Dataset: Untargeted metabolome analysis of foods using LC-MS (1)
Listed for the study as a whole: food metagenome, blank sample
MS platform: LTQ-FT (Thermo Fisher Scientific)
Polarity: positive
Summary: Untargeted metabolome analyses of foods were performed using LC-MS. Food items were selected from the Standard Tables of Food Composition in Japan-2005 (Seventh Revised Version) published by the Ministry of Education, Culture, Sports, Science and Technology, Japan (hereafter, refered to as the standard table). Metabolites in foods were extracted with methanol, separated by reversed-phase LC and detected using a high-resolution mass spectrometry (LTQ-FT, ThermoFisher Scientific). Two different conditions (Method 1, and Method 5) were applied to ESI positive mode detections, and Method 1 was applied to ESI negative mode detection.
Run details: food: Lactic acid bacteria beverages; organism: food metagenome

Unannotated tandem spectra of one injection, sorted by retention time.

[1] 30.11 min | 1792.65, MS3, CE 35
**big peaks (>25%)** 1782.292, 1720.221
**mid-size peaks (5-25%)** 1786.477, 1783.455, 1780.245, 1763.790, 1759.020, 1660.322, 1599.383, 1352.549, 978.328, 966.195

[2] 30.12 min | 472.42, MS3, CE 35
**big peaks (>25%)** 454.288, 436.387
**mid-size peaks (5-25%)** 444.635, 435.772, 428.411, 392.485, 343.981, 229.983, 184.911
**small peaks (<5%)** 411.355, 410.378, 299.149, 125.201

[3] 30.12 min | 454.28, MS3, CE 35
**big peaks (>25%)** 436.408, 230.243
**mid-size peaks (5-25%)** 325.115, 323.270, 167.001

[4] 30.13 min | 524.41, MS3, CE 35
**big peaks (>25%)** 506.478, 496.349, 348.281
**mid-size peaks (5-25%)** 522.001, 476.446, 437.194, 393.321, 391.376, 363.389, 340.400, 324.115, 312.192, 227.156, 225.315
**small peaks (<5%)** 480.231, 409.409, 374.991, 306.281, 282.231, 238.722, 213.106

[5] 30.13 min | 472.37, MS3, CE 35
**big peaks (>25%)** 455.112, 454.299, 340.226, 246.257

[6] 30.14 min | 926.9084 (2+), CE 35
**big peaks (>25%)** 1854.154, 1844.963, 1843.704, 1797.625, 1706.855, 1399.871, 1175.302, 908.870, 904.961, 894.258, 881.619, 844.217, 825.336
**mid-size peaks (5-25%)** 1848.508, 1846.671, 1827.855, 1815.727, 1811.416, 1799.337, 1741.492, 1736.132, 1696.694, 1669.281, 1648.564, 1502.159, 897.032, 859.245, 809.582

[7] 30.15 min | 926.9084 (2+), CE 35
**big peaks (>25%)** 1561.528, 1399.432, 1270.499, 1108.461, 905.519, 781.279, 700.420
**mid-size peaks (5-25%)** 1831.710, 1815.757, 1807.832, 1766.158, 1697.495, 1690.379, 1117.064, 1067.440, 948.407, 908.961, 902.694, 822.472, 782.025, 772.179, 752.359, 723.092, 657.523, 656.894, 635.960, 495.206, 292.216

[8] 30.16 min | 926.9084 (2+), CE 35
**big peaks (>25%)** 1785.056
**mid-size peaks (5-25%)** 1824.991, 1819.105, 1816.961, 1793.576, 1779.735, 1562.552, 1400.565, 1399.797, 1358.552, 1271.527, 1109.390, 906.223, 905.257, 855.375, 845.753, 830.192, 781.234, 701.568, 292.964, 291.946
**small peaks (<5%)** 1846.733, 1811.755, 1737.111, 1067.767, 726.397, 717.369, 369.942

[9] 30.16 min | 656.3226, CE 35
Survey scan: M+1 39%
**big peaks (>25%)** 524.294
**mid-size peaks (5-25%)** 639.437, 638.558, 506.328, 472.271, 411.157, 340.217
**small peaks (<5%)** 642.615, 621.373, 591.395, 569.401, 541.918, 496.322, 455.393, 226.958

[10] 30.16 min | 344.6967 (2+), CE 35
**big peaks (>25%)** 335.783
**mid-size peaks (5-25%)** 472.324

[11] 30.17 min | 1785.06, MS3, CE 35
**big peaks (>25%)** 1770.715, 1764.479, 1709.981, 1682.887, 1324.688, 599.893
**mid-size peaks (5-25%)** 1774.920, 1765.355, 1755.734, 1751.632, 1700.960, 1658.725, 1649.173

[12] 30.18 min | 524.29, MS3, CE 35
**big peaks (>25%)** 506.419
**mid-size peaks (5-25%)** 496.276, 494.373, 488.096, 439.609, 437.330, 411.137, 393.287, 340.330, 324.241, 227.174
**small peaks (<5%)** 478.224, 427.186, 409.457, 408.752, 347.288, 330.334, 298.235, 245.350
